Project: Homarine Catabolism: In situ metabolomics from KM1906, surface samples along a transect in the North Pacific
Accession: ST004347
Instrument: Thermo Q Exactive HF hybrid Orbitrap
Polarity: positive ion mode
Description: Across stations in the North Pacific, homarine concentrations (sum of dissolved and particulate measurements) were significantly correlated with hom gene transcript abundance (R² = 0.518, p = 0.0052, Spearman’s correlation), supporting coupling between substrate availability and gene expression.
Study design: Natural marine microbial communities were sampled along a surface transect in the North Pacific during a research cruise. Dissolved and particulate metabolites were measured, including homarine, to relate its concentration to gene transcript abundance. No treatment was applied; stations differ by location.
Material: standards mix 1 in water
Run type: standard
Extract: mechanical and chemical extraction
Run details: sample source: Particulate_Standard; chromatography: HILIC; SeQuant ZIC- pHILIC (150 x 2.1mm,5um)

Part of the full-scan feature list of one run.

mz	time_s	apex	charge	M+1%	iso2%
214.180	963	2.0e4	-	-	-
153.128	963	1.9e4	-	-	-
155.079	965	3.0e4	-	-	-
207.072	965	2.4e4	-	-	-
98.061	965	2.4e4	-	-	-
185.090	966	9.5e4	-	-	-
97.077	966	5.0e4	-	-	-
77.039	966	3.6e4	-	-	-
211.075	966	1.9e4	-	-	-
134.094	967	3.0e4	-	-	-
197.154	970	2.1e4	-	-	-
71.069	970	2.0e4	-	-	-
227.256	970	1.9e4	-	-	-
175.054	973	2.4e4	-	-	-
158.096	973	2.1e4	-	-	-
323.910	973	2.0e4	-	-	-
518.902	974	4.0e4	-	-	-
268.104	974	2.2e4	-	-	-
304.900	975	4.7e4	-	-	-
136.076	975	2.2e4	-	-	-
127.087	975	2.0e4	-	-	-
365.106	979	2.0e4	-	-	-
112.087	981	2.0e4	-	-	-
147.984	983	2.0e4	-	-	-
96.056	985	4.7e4	-	-	-
596.879	986	3.8e4	1	41	-
382.130	987	2.0e4	-	-	-
89.035	988	2.6e4	-	-	-
416.862	988	2.0e4	-	-	-
126.970	989	2.3e4	-	-	-
77.039	990	4.6e4	-	-	-
140.986	990	3.2e4	-	-	-
124.040	990	2.2e4	-	-	-
355.368	990	2.2e4	-	-	-
108.081	990	2.0e4	-	-	-
547.916	991	2.2e4	-	-	-
189.113	992	1.9e4	-	-	-
105.045	995	3.4e4	-	-	-
115.051	996	2.3e4	-	-	-
604.821	996	2.0e4	-	-	-
591.923	996	2.0e4	-	-	-
556.843	996	2.0e4	-	-	-
473.898	997	3.9e4	-	-	-
137.984	997	2.0e4	-	-	-
179.064	998	2.2e4	-	-	-
136.076	998	2.0e4	-	-	-
103.087	999	2.4e4	-	-	-
316.188	999	2.1e4	-	-	-
230.065	999	2.0e4	-	-	-
478.865	1000	5.5e4	-	-	-
444.895	1000	2.0e4	-	-	-
273.127	1000	1.9e4	-	-	-
470.938	1004	2.6e4	-	-	-
96.958	1004	2.5e4	-	-	-
162.929	1004	2.0e4	-	-	-
224.945	1004	1.9e4	-	-	-
395.920	1005	6.7e4	-	-	-
189.135	1005	4.9e4	-	-	-
383.877	1005	2.8e4	-	-	-
180.045	1007	2.0e4	-	-	-
479.865	1008	2.2e4	-	-	-
322.910	1010	9.7e4	-	-	-
157.134	1010	2.8e4	-	-	-
60.058	1011	1.0e5	-	-	-
401.887	1013	6.0e4	-	-	-
149.117	1013	1.9e4	-	-	-
318.939	1014	8.1e4	-	-	-
390.964	1014	5.9e4	-	-	-
317.943	1014	2.4e4	-	-	-
78.956	1014	2.3e4	-	-	-
129.091	1014	2.2e4	-	-	-
573.912	1014	2.1e4	-	-	-
252.144	1014	2.0e4	-	-	-
71.050	1014	1.9e4	-	-	-
382.877	1015	8.5e4	-	-	-
399.891	1015	7.6e4	-	-	-
452.881	1015	2.2e4	-	-	-
402.884	1016	3.9e4	-	-	-
365.106	1017	1.9e4	-	-	-
552.871	1018	3.6e4	-	-	-
90.056	1019	2.3e4	-	-	-
581.842	1019	2.3e4	-	-	-
482.837	1019	2.1e4	-	-	-
144.928	1020	3.9e4	-	-	-
469.939	1021	8.1e4	-	-	-
274.932	1021	5.1e4	-	-	-
135.085	1021	5.0e4	-	-	-
168.946	1021	3.8e4	-	-	-
202.144	1021	2.3e4	-	-	-
344.892	1021	2.3e4	-	-	-
153.128	1021	2.1e4	-	-	-
323.910	1021	2.0e4	-	-	-
209.154	1022	2.9e4	-	-	-
115.051	1022	1.9e4	-	-	-
244.933	1023	3.0e4	-	-	-
98.061	1023	1.9e4	-	-	-
269.163	1024	7.3e4	-	-	-
234.918	1024	3.2e4	-	-	-
284.295	1024	2.2e4	-	-	-
404.859	1024	2.2e4	-	-	-
132.077	1025	4.4e4	-	-	-
114.067	1025	3.6e4	-	-	-
142.061	1025	2.2e4	-	-	-
132.066	1025	2.1e4	-	-	-
164.128	1028	2.1e4	-	-	-
357.973	1032	2.5e4	-	-	-
96.053	1032	2.1e4	-	-	-
475.894	1033	3.7e4	-	-	-
503.865	1034	1.9e4	-	-	-
477.869	1034	1.9e4	-	-	-
230.916	1035	5.5e4	-	-	-
209.013	1036	4.0e4	-	-	-
222.950	1036	3.2e4	-	-	-
153.077	1036	2.2e4	-	-	-
207.018	1037	1.0e5	-	-	-
214.984	1037	7.8e4	-	-	-
200.968	1037	7.3e4	-	-	-
218.936	1037	5.7e4	-	-	-
422.870	1037	4.5e4	-	-	-
600.850	1037	2.7e4	-	-	-
172.097	1037	2.1e4	-	-	-
108.081	1038	2.0e4	-	-	-
102.055	1038	1.9e4	-	-	-
300.885	1039	3.9e4	-	-	-
180.982	1040	5.2e4	-	-	-
165.991	1040	3.5e4	-	-	-
202.964	1040	3.4e4	-	-	-
117.960	1040	2.7e4	-	-	-
232.912	1040	2.2e4	-	-	-
404.859	1040	2.0e4	-	-	-
115.964	1041	5.9e4	-	-	-
216.979	1041	3.7e4	-	-	-
181.997	1041	2.8e4	-	-	-
188.128	1041	2.6e4	-	-	-
224.946	1042	1.9e4	-	-	-
194.998	1044	5.3e4	-	-	-
197.154	1044	1.9e4	-	-	-
375.938	1045	2.1e4	-	-	-
89.080	1045	2.1e4	-	-	-
154.061	1045	1.9e4	-	-	-
164.971	1046	6.9e4	-	-	-
77.039	1046	4.5e4	-	-	-
148.060	1046	1.9e4	-	-	-
184.002	1048	2.0e4	-	-	-
156.991	1049	8.9e4	-	-	-
347.879	1050	4.6e4	-	-	-
517.862	1050	3.7e4	-	-	-
640.787	1050	3.5e4	-	-	-
307.946	1050	3.1e4	-	-	-
522.817	1050	2.6e4	-	-	-
108.045	1050	2.4e4	-	-	-
340.348	1050	2.3e4	-	-	-
539.844	1050	2.2e4	-	-	-
420.332	1051	2.0e4	-	-	-
228.105	1051	2.0e4	-	-	-
421.823	1053	4.2e4	-	-	-
662.769	1053	2.8e4	-	-	-
230.085	1053	2.1e4	-	-	-
439.884	1053	2.0e4	-	-	-
328.834	1053	5.7e4	-	-	-
776.740	1053	3.6e4	-	-	-
781.696	1053	2.8e4	-	-	-
357.892	1053	2.2e4	-	-	-
378.879	1053	2.1e4	-	-	-
98.061	1053	2.0e4	-	-	-
178.123	1053	1.9e4	-	-	-
462.147	1053	1.9e4	-	-	-
362.848	1054	9.1e4	-	-	-
541.796	1054	5.0e4	-	-	-
597.791	1054	2.8e4	-	-	-
592.836	1054	2.8e4	-	-	-
536.841	1054	2.6e4	-	-	-
624.728	1054	2.2e4	-	-	-
754.758	1054	2.1e4	-	-	-
285.964	1054	2.0e4	-	-	-
157.086	1054	1.9e4	-	-	-
497.832	1055	7.7e4	-	-	-
303.915	1055	6.9e4	-	-	-
502.787	1055	5.9e4	-	-	-
278.862	1055	4.2e4	-	-	-
568.734	1055	3.7e4	-	-	-
602.747	1055	3.2e4	-	-	-
264.893	1055	3.0e4	-	-	-
384.830	1055	2.9e4	-	-	-
164.136	1055	2.5e4	-	-	-
195.088	1055	2.3e4	-	-	-
170.118	1055	2.2e4	-	-	-
258.930	1055	2.2e4	-	-	-
227.261	1055	2.1e4	-	-	-
516.864	1055	1.9e4	-	-	-
169.086	1056	2.4e4	-	-	-
224.100	1056	2.3e4	-	-	-
71.050	1056	2.3e4	-	-	-
252.144	1056	2.2e4	-	-	-
111.117	1056	2.2e4	-	-	-
231.159	1056	1.9e4	-	-	-
360.906	1057	2.5e4	-	-	-
562.810	1057	2.4e4	-	-	-
108.081	1057	2.1e4	-	-	-
123.965	1058	2.0e4	-	-	-
121.101	1058	1.9e4	-	-	-
520.356	1059	4.4e4	1	34	-
322.826	1059	2.5e4	-	-	-
356.280	1059	2.4e4	-	-	-
298.959	1059	2.2e4	-	-	-
480.818	1059	2.1e4	-	-	-
286.874	1059	1.9e4	-	-	-
213.185	1059	1.9e4	-	-	-
300.844	1060	4.7e4	-	-	-
492.324	1060	4.1e4	-	-	-
544.799	1060	2.5e4	-	-	-
354.051	1060	2.0e4	-	-	-
280.163	1060	2.0e4	-	-	-
584.792	1061	2.8e4	-	-	-
154.061	1061	2.0e4	-	-	-
193.159	1061	1.9e4	-	-	-
153.077	1061	1.9e4	-	-	-
249.185	1070	2.0e4	-	-	-
128.071	1072	4.8e4	-	-	-
312.113	1072	2.9e4	-	-	-
399.145	1075	6.2e4	-	-	-
145.097	1076	2.7e4	-	-	-
195.088	1078	1.9e4	-	-	-
468.942	1079	2.2e4	-	-	-
183.102	1080	2.6e4	-	-	-
419.316	1081	2.4e4	-	-	-
503.865	1081	1.9e4	-	-	-
140.082	1083	3.1e4	-	-	-
323.910	1083	2.1e4	-	-	-
656.845	1084	2.4e4	-	-	-
178.058	1084	2.0e4	-	-	-
169.086	1084	1.9e4	-	-	-
169.095	1086	6.0e4	-	-	-
129.102	1086	4.7e4	-	-	-
123.081	1086	2.6e4	-	-	-
134.101	1086	2.0e4	-	-	-
231.069	1088	2.8e4	-	-	-
412.890	1088	2.4e4	-	-	-
174.113	1088	2.3e4	-	-	-
241.031	1088	2.0e4	-	-	-
101.108	1088	2.0e4	-	-	-
85.085	1089	3.1e4	-	-	-
359.881	1089	2.5e4	-	-	-
355.935	1089	2.0e4	-	-	-
191.077	1090	6.2e4	-	-	-
364.837	1090	5.8e4	-	-	-
354.926	1090	5.2e4	-	-	-
373.950	1090	2.7e4	-	-	-
172.153	1090	2.1e4	-	-	-
386.819	1091	2.8e4	-	-	-
342.855	1092	8.3e4	-	-	-
273.127	1093	2.1e4	-	-	-
131.090	1094	6.6e4	-	-	-
227.262	1094	1.9e4	-	-	-
503.865	1095	2.1e4	-	-	-
522.873	1097	3.3e4	-	-	-
230.175	1097	2.2e4	-	-	-
513.946	1097	2.2e4	-	-	-
227.212	1099	1.9e4	-	-	-
197.154	1101	2.0e4	-	-	-
354.099	1101	1.9e4	-	-	-
186.185	1103	2.1e4	-	-	-
456.883	1105	2.9e4	-	-	-
547.916	1105	2.2e4	-	-	-
595.882	1105	2.0e4	-	-	-
232.912	1106	3.4e4	-	-	-
578.868	1106	2.8e4	-	-	-
440.906	1106	2.8e4	-	-	-
582.839	1107	4.6e4	-	-	-
73.077	1107	2.3e4	-	-	-
130.061	1107	2.1e4	-	-	-
112.980	1108	2.2e4	-	-	-
180.045	1108	1.9e4	-	-	-
374.904	1108	1.9e4	-	-	-
157.170	1108	2.9e4	-	-	-
660.816	1108	2.9e4	-	-	-
581.842	1108	2.4e4	-	-	-
470.938	1109	2.5e4	-	-	-
98.061	1109	1.9e4	-	-	-
166.050	1113	2.1e4	-	-	-
124.040	1113	2.0e4	-	-	-
71.050	1113	2.0e4	-	-	-
289.248	1113	1.9e4	-	-	-
166.966	1114	3.1e4	-	-	-
178.058	1115	1.9e4	-	-	-
211.096	1116	2.9e4	-	-	-
60.067	1116	2.0e4	-	-	-
241.216	1116	1.9e4	-	-	-
227.201	1117	2.3e4	-	-	-
356.279	1117	2.0e4	-	-	-
517.904	1118	2.3e4	-	-	-
214.180	1118	2.1e4	-	-	-
165.091	1119	2.4e4	-	-	-
477.869	1119	2.3e4	-	-	-
280.900	1119	1.9e4	-	-	-
195.088	1120	2.5e4	-	-	-
188.948	1121	3.5e4	-	-	-
319.939	1121	2.1e4	-	-	-
100.087	1121	2.0e4	-	-	-
224.100	1121	1.9e4	-	-	-
312.987	1122	2.3e4	-	-	-
144.102	1122	1.9e4	-	-	-
193.159	1123	2.0e4	-	-	-
114.103	1123	1.9e4	-	-	-
210.930	1125	4.4e4	-	-	-
130.967	1125	2.8e4	-	-	-
656.846	1125	2.3e4	-	-	-
674.856	1125	2.2e4	-	-	-
224.945	1125	1.9e4	-	-	-
72.045	1126	2.3e4	-	-	-
178.123	1126	2.1e4	-	-	-
181.122	1127	3.0e4	-	-	-
117.960	1127	2.4e4	-	-	-
183.138	1127	1.9e4	-	-	-
678.826	1128	1.9e4	-	-	-
500.891	1129	3.0e4	-	-	-
323.910	1129	2.6e4	-	-	-
198.149	1129	2.5e4	-	-	-
503.865	1129	2.2e4	-	-	-
113.060	1129	2.0e4	-	-	-
208.935	1130	9.5e4	-	-	-
60.058	1130	7.4e4	-	-	-
137.057	1130	3.1e4	-	-	-
272.143	1130	2.9e4	-	-	-
185.127	1130	2.7e4	-	-	-
97.051	1130	2.7e4	-	-	-
125.082	1130	2.5e4	-	-	-
136.076	1130	2.2e4	-	-	-
116.972	1130	1.9e4	-	-	-
371.327	1130	1.9e4	-	-	-
96.056	1131	4.8e4	-	-	-
144.138	1131	3.2e4	-	-	-
109.065	1131	2.3e4	-	-	-
144.081	1131	2.1e4	-	-	-
202.144	1131	2.1e4	-	-	-
95.061	1132	9.4e4	-	-	-
120.056	1132	5.6e4	-	-	-
108.045	1132	2.4e4	-	-	-
123.041	1133	9.9e4	-	-	-
85.051	1133	5.1e4	-	-	-
392.960	1133	4.6e4	-	-	-
227.183	1133	2.3e4	-	-	-
60.058	1134	9.6e4	-	-	-
219.083	1134	3.2e4	-	-	-
112.087	1134	3.1e4	-	-	-
70.041	1134	2.9e4	-	-	-
114.103	1134	2.7e4	-	-	-
205.086	1134	2.5e4	-	-	-
174.113	1134	2.2e4	-	-	-
122.060	1134	2.2e4	-	-	-
124.040	1134	1.9e4	-	-	-
114.055	1134	3.5e4	-	-	-
157.108	1134	2.7e4	-	-	-
181.014	1134	2.1e4	-	-	-
230.916	1135	7.2e4	-	-	-
362.929	1135	2.9e4	-	-	-
111.117	1136	2.5e4	-	-	-
71.050	1136	2.1e4	-	-	-
269.247	1136	2.0e4	-	-	-
416.847	1136	1.9e4	-	-	-
197.101	1137	5.3e4	-	-	-
67.042	1137	2.4e4	-	-	-
186.953	1138	7.1e4	-	-	-
253.096	1138	5.4e4	-	-	-
98.061	1138	2.5e4	-	-	-
120.066	1138	2.3e4	-	-	-
595.882	1138	2.0e4	-	-	-
169.086	1138	1.9e4	-	-	-
77.039	1139	5.6e4	-	-	-
600.850	1139	2.7e4	-	-	-
344.892	1139	2.5e4	-	-	-
197.017	1139	2.4e4	-	-	-
356.280	1139	1.9e4	-	-	-
100.087	1139	1.9e4	-	-	-
60.058	1140	9.0e4	-	-	-
122.007	1140	2.5e4	-	-	-
125.091	1140	2.4e4	-	-	-
178.058	1140	2.1e4	-	-	-
353.936	1141	4.3e4	-	-	-
596.879	1141	3.5e4	-	-	-
93.070	1141	2.1e4	-	-	-
222.950	1142	3.6e4	-	-	-
404.859	1142	2.8e4	-	-	-
73.040	1142	2.4e4	-	-	-
303.903	1142	2.1e4	-	-	-
249.961	1142	2.0e4	-	-	-
118.123	1143	6.0e4	-	-	-
227.265	1143	2.6e4	-	-	-
213.185	1143	2.4e4	-	-	-
249.185	1143	2.3e4	-	-	-
102.055	1143	2.0e4	-	-	-
157.086	1143	2.0e4	-	-	-
200.201	1144	2.0e4	-	-	-
130.061	1145	1.9e4	-	-	-
149.060	1145	8.3e4	-	-	-
354.099	1146	2.1e4	-	-	-
153.077	1146	2.1e4	-	-	-
178.123	1147	2.1e4	-	-	-
227.212	1147	2.0e4	-	-	-
166.050	1149	2.0e4	-	-	-
